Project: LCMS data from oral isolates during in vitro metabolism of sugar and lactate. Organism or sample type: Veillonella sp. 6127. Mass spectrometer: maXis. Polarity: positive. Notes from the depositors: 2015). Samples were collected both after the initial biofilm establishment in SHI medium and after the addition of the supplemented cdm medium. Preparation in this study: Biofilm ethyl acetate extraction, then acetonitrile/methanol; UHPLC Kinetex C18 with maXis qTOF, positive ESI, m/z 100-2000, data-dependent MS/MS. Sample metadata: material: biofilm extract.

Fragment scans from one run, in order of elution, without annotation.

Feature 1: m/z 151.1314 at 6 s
91.054 30
93.073 32
107.071 37
120.081 150
121.084 46
134.096 426
135.105 999
136.107 145
137.113 49
151.129 277

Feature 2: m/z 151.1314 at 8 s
106.062 36
107.013 28
120.080 195
122.063 24
122.092 26
132.002 24
134.097 292
135.104 999
136.108 125
151.129 257

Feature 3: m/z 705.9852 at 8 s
326.984 134
374.023 146
452.897 141
481.460 134
602.014 166
622.015 150
622.048 157
644.007 999
645.005 192
705.979 361

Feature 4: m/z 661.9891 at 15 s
476.912 45
488.776 48
525.402 65
542.008 43
561.355 40
623.029 50
641.482 47
651.016 49
659.981 999
661.979 167

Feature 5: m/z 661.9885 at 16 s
244.924 42
284.953 41
297.001 41
406.824 41
431.873 41
458.010 47
566.848 42
580.792 52
659.980 999
661.982 130

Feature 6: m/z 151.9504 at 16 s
106.068 60
107.073 53
107.959 46
120.081 73
132.069 34
134.097 352
135.104 518
136.108 239
137.121 45
150.127 999

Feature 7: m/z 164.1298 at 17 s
102.091 138
122.063 129
135.109 147
141.024 134
143.032 188
144.031 147
144.051 131
146.979 127
148.111 149
164.129 999

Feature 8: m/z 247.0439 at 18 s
100.972 80
112.024 92
118.931 90
148.026 90
150.990 84
155.973 87
164.985 87
179.987 84
229.030 211
247.041 999

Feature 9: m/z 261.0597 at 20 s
111.040 71
141.073 72
161.021 71
166.977 72
167.989 94
173.956 72
181.922 86
229.030 217
243.044 87
261.057 999

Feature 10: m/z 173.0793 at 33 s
100.988 132
108.961 87
110.972 86
114.971 84
127.052 83
132.001 153
136.927 87
140.948 92
150.016 227
173.077 999

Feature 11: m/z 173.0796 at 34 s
118.918 227
132.005 163
133.038 146
135.103 111
136.927 185
140.094 103
143.094 119
150.014 194
155.079 111
173.077 999

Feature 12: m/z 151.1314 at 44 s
120.081 243
124.103 70
128.016 70
131.999 130
134.096 464
135.104 999
136.107 395
143.047 80
148.116 143
151.130 396

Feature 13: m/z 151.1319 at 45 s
105.023 75
106.078 66
110.009 66
120.078 109
124.081 78
128.020 69
129.033 79
134.095 249
135.103 999
151.129 251

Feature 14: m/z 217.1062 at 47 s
128.986 123
129.955 129
146.998 125
174.990 205
177.017 133
181.139 150
186.128 135
187.004 114
193.003 112
217.105 999

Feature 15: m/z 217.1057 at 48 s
113.961 50
142.990 52
163.109 65
165.008 55
169.986 53
174.991 129
193.006 53
193.069 69
213.900 55
217.104 999

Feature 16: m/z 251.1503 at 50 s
93.046 153
134.066 145
137.044 999
152.073 141
158.965 138
193.061 145
201.997 158
203.099 141
248.008 147
251.149 543

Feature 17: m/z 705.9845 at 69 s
287.131 119
328.007 132
459.826 128
602.026 227
604.834 119
622.021 189
644.007 999
645.004 532
657.975 121
705.981 763

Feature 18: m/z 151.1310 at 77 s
107.075 68
118.064 66
119.011 84
120.083 217
124.990 80
132.003 112
134.095 260
135.105 999
136.108 145
151.130 416

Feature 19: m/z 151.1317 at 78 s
104.008 81
107.058 80
107.085 80
110.011 79
112.003 74
120.082 146
134.095 346
135.103 999
136.104 111
151.131 246

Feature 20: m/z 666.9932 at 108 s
278.098 157
298.007 138
379.936 128
396.811 136
470.566 140
477.996 145
500.870 150
621.965 143
622.026 999
623.025 197

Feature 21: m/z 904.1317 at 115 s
281.073 126
283.105 343
410.868 118
439.429 118
499.330 182
554.033 140
644.008 999
645.008 382
657.062 124
808.779 114

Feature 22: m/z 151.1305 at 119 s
91.055 122
92.055 110
98.982 94
107.073 98
120.079 116
132.003 336
134.093 665
135.103 999
136.105 236
151.133 299

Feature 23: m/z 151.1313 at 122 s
105.007 162
110.008 164
118.064 184
118.879 155
121.091 157
132.005 155
134.095 700
135.105 999
136.108 217
151.131 566

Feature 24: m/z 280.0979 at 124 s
136.076 693
149.023 599
168.048 940
191.009 858
193.025 752
201.042 999
202.023 599
220.115 587
223.009 717
233.060 646

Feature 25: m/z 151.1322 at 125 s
112.011 90
120.076 189
121.087 69
128.984 69
131.003 75
132.004 78
134.095 199
135.103 999
136.107 143
151.129 387

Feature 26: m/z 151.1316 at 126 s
103.058 65
120.080 157
128.021 67
128.950 59
132.001 66
134.097 271
135.103 999
136.108 114
137.109 62
151.130 143

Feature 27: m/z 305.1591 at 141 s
135.121 87
159.102 88
193.994 72
215.133 80
237.982 72
238.083 91
243.211 78
287.240 74
303.224 98
305.156 999

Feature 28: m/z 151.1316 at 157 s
93.068 131
120.081 233
121.082 119
122.098 151
128.016 119
128.979 119
132.004 129
134.096 471
135.104 999
151.130 591

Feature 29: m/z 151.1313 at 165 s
79.057 75
110.008 75
116.929 70
120.084 118
134.095 465
135.104 999
136.105 239
137.114 83
138.096 69
151.130 473

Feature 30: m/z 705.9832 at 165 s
353.955 125
441.960 143
515.979 132
547.503 117
586.624 128
602.014 192
622.016 134
644.006 999
645.002 136
705.983 348

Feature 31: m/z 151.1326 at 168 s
91.053 85
107.075 85
111.011 86
120.078 140
122.095 93
133.091 81
134.096 178
135.104 999
136.107 140
151.131 318

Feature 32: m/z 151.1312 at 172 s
62.043 53
95.058 53
106.007 57
119.071 58
120.083 94
132.006 65
134.097 476
135.104 999
136.108 215
151.131 180

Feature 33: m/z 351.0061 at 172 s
140.910 64
219.888 71
290.144 83
300.989 65
304.931 78
305.046 69
305.230 66
309.953 76
348.008 81
349.184 999

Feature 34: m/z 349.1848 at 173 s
130.155 53
166.959 56
228.969 65
247.087 67
247.930 51
252.883 75
305.136 52
309.217 91
319.076 55
349.181 999

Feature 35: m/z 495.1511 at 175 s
174.989 90
328.141 87
375.202 200
376.208 113
403.435 102
415.197 79
428.842 99
431.807 102
441.078 81
495.145 999

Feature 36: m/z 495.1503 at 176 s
273.906 129
289.923 131
309.133 120
311.092 111
375.193 222
376.196 199
415.188 116
448.145 192
482.085 120
495.145 999

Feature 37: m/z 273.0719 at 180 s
97.008 84
131.000 90
151.979 82
158.929 75
159.112 80
173.999 73
223.955 93
244.062 81
251.133 86
273.069 999

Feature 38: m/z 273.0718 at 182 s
122.057 92
173.998 92
188.018 150
194.083 92
215.989 110
235.963 95
247.973 96
264.168 99
265.059 89
273.068 999

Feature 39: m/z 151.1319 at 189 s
103.056 78
110.013 83
111.008 66
120.080 66
134.097 317
135.104 999
136.107 117
148.106 61
148.125 62
151.131 217

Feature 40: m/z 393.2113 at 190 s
149.025 97
185.095 55
250.912 61
286.945 60
307.009 67
311.956 58
349.000 155
353.955 56
359.250 63
393.209 999

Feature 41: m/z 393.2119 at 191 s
136.974 42
165.013 45
183.067 54
197.111 42
238.126 47
243.127 45
283.769 42
300.047 45
358.127 44
393.208 999

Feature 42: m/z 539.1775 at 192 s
271.959 70
318.983 54
322.962 51
371.165 53
419.220 207
420.227 57
421.231 53
460.249 61
461.334 57
539.171 999

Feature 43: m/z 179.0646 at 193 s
118.922 123
131.024 83
133.052 89
134.969 96
135.014 180
135.094 112
136.023 330
141.954 81
164.039 373
179.062 999

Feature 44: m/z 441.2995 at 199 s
128.981 107
171.005 139
228.981 109
233.126 999
235.147 125
237.939 125
278.038 145
331.212 115
413.142 113
441.296 143

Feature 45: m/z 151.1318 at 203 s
109.090 90
119.076 113
120.080 133
128.027 111
130.966 107
132.003 104
134.096 437
135.103 999
136.106 122
151.129 290

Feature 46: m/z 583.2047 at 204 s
250.081 55
260.016 95
269.964 51
279.015 53
427.936 57
439.078 70
463.253 146
469.000 61
535.435 60
583.197 999

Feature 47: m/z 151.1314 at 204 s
117.058 77
123.011 63
128.023 97
132.005 74
134.095 348
135.104 999
136.109 169
140.964 78
148.116 64
151.131 500

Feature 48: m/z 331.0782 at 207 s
101.982 209
128.984 145
134.904 138
142.968 138
163.073 138
193.022 130
253.263 151
279.131 119
297.365 130
331.074 999

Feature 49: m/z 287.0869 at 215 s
111.113 47
117.097 50
155.027 48
188.017 73
188.061 45
241.015 57
245.137 48
258.090 45
285.280 102
287.084 999

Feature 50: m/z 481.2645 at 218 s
242.938 95
322.137 141
371.802 96
377.020 103
416.957 88
420.705 85
422.453 92
455.926 116
466.078 103
481.260 999

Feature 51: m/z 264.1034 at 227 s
97.992 73
137.048 74
146.035 71
165.033 101
199.156 80
217.051 80
245.124 105
246.131 78
250.166 87
264.101 999

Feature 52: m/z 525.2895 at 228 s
198.965 118
245.931 126
269.102 146
331.215 122
333.883 120
346.988 120
365.025 122
382.037 128
392.127 128
525.287 999

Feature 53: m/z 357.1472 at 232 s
161.061 56
173.885 50
227.082 63
235.068 51
310.100 49
315.159 102
318.161 240
319.160 80
324.979 55
357.146 999

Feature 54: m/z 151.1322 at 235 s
107.077 73
118.075 63
119.076 73
123.088 67
130.014 67
132.005 70
134.095 306
135.104 999
136.110 197
151.131 288

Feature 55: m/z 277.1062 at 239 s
162.058 105
181.960 107
188.914 112
211.928 112
237.096 114
238.117 100
250.015 112
251.985 100
259.102 109
277.104 999

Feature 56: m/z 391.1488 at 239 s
279.980 105
331.951 90
340.173 137
340.681 108
346.158 127
349.003 135
351.007 99
360.007 229
389.077 94
391.146 999

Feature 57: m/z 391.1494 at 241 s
123.999 715
149.022 999
256.966 617
335.102 608
338.027 696
339.000 617
365.866 637
367.997 627
368.972 627
369.033 656

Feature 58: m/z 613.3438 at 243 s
235.114 45
366.449 39
389.114 39
434.055 40
454.911 47
471.158 39
497.580 41
540.003 43
568.080 37
613.339 999

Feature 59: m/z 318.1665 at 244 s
127.058 157
163.040 140
202.110 132
243.136 114
254.973 106
275.053 136
291.997 132
293.898 112
316.169 153
318.163 999

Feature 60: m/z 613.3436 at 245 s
201.912 121
312.002 152
322.852 95
327.222 106
337.266 101
411.013 132
434.868 121
440.844 95
566.128 101
613.338 999

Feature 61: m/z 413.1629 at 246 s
128.986 117
197.010 142
210.049 120
286.979 122
321.106 124
323.847 137
362.194 151
410.139 172
411.661 137
413.159 999

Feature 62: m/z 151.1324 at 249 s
106.066 73
107.066 58
120.082 72
121.091 72
130.066 80
132.004 65
134.095 217
135.104 999
136.110 168
151.131 456

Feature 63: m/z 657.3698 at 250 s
318.064 67
345.951 52
384.987 56
409.892 59
470.536 58
518.074 50
570.164 52
589.022 52
622.000 49
657.368 999

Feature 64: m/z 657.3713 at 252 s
274.934 84
320.959 89
369.870 96
374.994 90
381.426 107
484.951 106
533.834 92
594.517 96
602.035 93
657.365 999

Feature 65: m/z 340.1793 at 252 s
183.979 122
206.036 97
234.931 95
269.072 99
279.960 155
285.232 115
314.934 95
338.098 106
338.281 109
340.174 999

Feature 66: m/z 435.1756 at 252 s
233.977 94
267.019 82
300.993 97
327.135 96
336.116 96
384.202 123
385.198 140
432.671 99
433.661 80
435.173 999

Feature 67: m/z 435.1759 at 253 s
149.020 85
184.106 91
257.979 88
277.101 93
284.077 85
384.207 225
384.671 90
432.152 126
432.668 137
435.173 999

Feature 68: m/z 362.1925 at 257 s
132.078 46
166.083 46
189.007 46
195.066 43
300.931 53
341.027 47
349.011 54
360.178 44
360.246 52
362.190 999

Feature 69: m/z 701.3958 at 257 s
288.996 80
302.950 83
353.970 83
359.937 81
488.077 99
499.571 81
555.012 91
644.010 630
645.009 131
701.389 999

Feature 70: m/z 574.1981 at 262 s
327.237 162
333.960 134
375.977 134
449.106 154
523.224 329
524.238 291
545.893 134
571.215 145
572.180 151
574.195 999

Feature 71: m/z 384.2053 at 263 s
162.028 68
208.903 65
211.112 70
244.993 70
292.893 73
330.919 72
353.068 66
353.098 65
361.024 65
384.203 999

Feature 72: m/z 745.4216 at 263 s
333.036 99
391.087 112
542.824 107
552.890 111
572.391 104
602.052 100
631.008 92
705.984 204
726.716 92
745.418 999

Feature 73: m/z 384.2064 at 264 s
250.118 78
317.056 87
318.966 89
326.243 80
341.236 81
351.024 118
359.869 81
361.029 104
374.112 115
384.201 999

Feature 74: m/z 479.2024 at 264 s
233.068 132
242.938 120
409.284 92
428.231 278
428.730 292
462.917 97
476.187 155
476.693 202
477.184 173
479.198 999

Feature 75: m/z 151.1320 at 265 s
108.086 63
115.058 62
120.076 214
128.981 64
132.010 65
134.096 412
135.104 999
136.109 89
148.112 59
151.130 354

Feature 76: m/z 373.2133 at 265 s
183.892 380
312.181 360
331.000 391
338.002 412
338.999 740
349.001 412
351.227 360
360.352 391
371.160 999
371.211 386

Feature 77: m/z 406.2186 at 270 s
207.060 88
210.119 107
327.226 95
354.195 84
361.986 70
367.959 70
378.986 75
381.003 83
403.211 151
406.217 999

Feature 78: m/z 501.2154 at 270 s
274.977 117
277.097 170
322.966 158
328.978 113
450.237 166
450.747 191
498.199 124
498.698 126
499.709 133
501.209 999

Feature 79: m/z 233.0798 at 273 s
101.002 59
110.973 59
164.998 57
179.115 67
189.108 59
198.909 103
207.987 59
211.124 58
211.923 61
233.078 999

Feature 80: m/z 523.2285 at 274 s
145.019 86
370.169 103
375.102 86
425.064 100
464.255 90
472.254 357
472.762 287
520.718 232
521.217 121
523.224 999

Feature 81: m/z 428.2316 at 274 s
133.084 64
152.061 86
247.996 72
254.150 85
312.812 58
313.206 67
342.208 59
356.081 61
425.720 65
428.230 999

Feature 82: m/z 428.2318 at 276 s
234.047 100
248.981 103
303.117 94
309.210 97
324.194 122
401.180 124
407.037 95
408.077 98
425.715 95
428.230 999

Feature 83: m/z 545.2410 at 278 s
370.173 59
400.682 48
405.204 47
494.267 145
494.769 154
502.243 47
542.224 156
542.729 162
543.225 72
545.239 999

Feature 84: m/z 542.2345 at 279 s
209.041 227
321.124 333
331.187 230
347.148 247
410.191 244
494.260 999
494.773 731
503.255 237
507.511 264
542.226 793

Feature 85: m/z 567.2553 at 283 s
348.157 120
372.943 106
516.280 519
516.783 277
524.782 126
564.234 154
564.325 103
564.751 160
565.247 182
567.249 999

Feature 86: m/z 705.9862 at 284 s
393.073 136
414.207 142
508.026 177
581.996 142
637.976 139
641.005 215
644.012 999
645.021 139
670.846 147
705.977 338

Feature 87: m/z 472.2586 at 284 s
133.093 121
155.064 82
232.128 144
276.157 84
324.130 82
341.229 85
417.734 86
469.246 84
470.260 86
472.253 999

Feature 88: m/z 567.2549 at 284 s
241.093 133
256.001 173
276.024 135
339.016 144
486.557 146
515.094 164
516.784 249
517.273 144
564.227 133
567.251 999

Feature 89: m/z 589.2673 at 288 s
207.069 159
251.092 172
341.931 159
416.848 159
537.759 166
538.295 396
538.804 341
559.612 189
587.264 257
589.264 999

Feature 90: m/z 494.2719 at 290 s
188.102 89
262.128 68
306.009 73
433.040 68
435.242 68
438.966 73
491.693 87
492.283 126
492.315 77
494.269 999

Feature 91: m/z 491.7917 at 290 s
266.958 531
284.920 468
385.167 484
395.959 601
425.215 656
446.108 539
454.996 585
459.212 515
464.529 546
483.790 999

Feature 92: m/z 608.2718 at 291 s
139.052 542
207.052 471
458.228 506
551.810 478
557.816 514
560.303 999
560.808 978
561.275 478
561.321 500
608.265 886

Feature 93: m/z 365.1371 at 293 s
149.025 130
182.078 148
184.092 157
307.222 150
312.085 164
325.213 182
330.091 255
346.999 132
359.243 141
365.133 999

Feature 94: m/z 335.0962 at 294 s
141.007 210
156.135 222
184.098 321
198.079 222
216.092 260
234.098 458
276.057 432
294.069 919
312.079 954
330.091 999

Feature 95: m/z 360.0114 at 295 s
184.099 303
198.078 447
216.089 436
276.058 455
294.067 483
312.078 459
313.081 489
330.088 999
335.096 362
353.103 277

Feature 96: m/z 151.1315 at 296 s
103.062 48
116.932 50
120.080 149
128.988 82
132.003 110
133.930 47
134.097 319
135.104 999
136.106 102
151.130 283

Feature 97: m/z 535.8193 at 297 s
243.944 417
270.959 370
274.967 347
426.838 447
469.462 441
472.957 400
489.137 347
507.520 423
527.299 999
535.815 582

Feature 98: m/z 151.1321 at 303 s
93.066 46
113.998 48
120.080 48
124.021 55
132.003 85
134.096 335
135.104 999
136.109 166
137.178 53
151.131 330

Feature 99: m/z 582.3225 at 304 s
167.997 115
232.130 90
341.240 150
344.128 87
476.230 92
553.663 96
568.161 108
571.336 132
579.818 99
582.318 999

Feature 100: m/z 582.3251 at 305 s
186.941 112
302.116 116
323.145 137
499.006 131
548.845 135
551.502 114
579.309 116
579.737 114
579.848 142
582.319 999
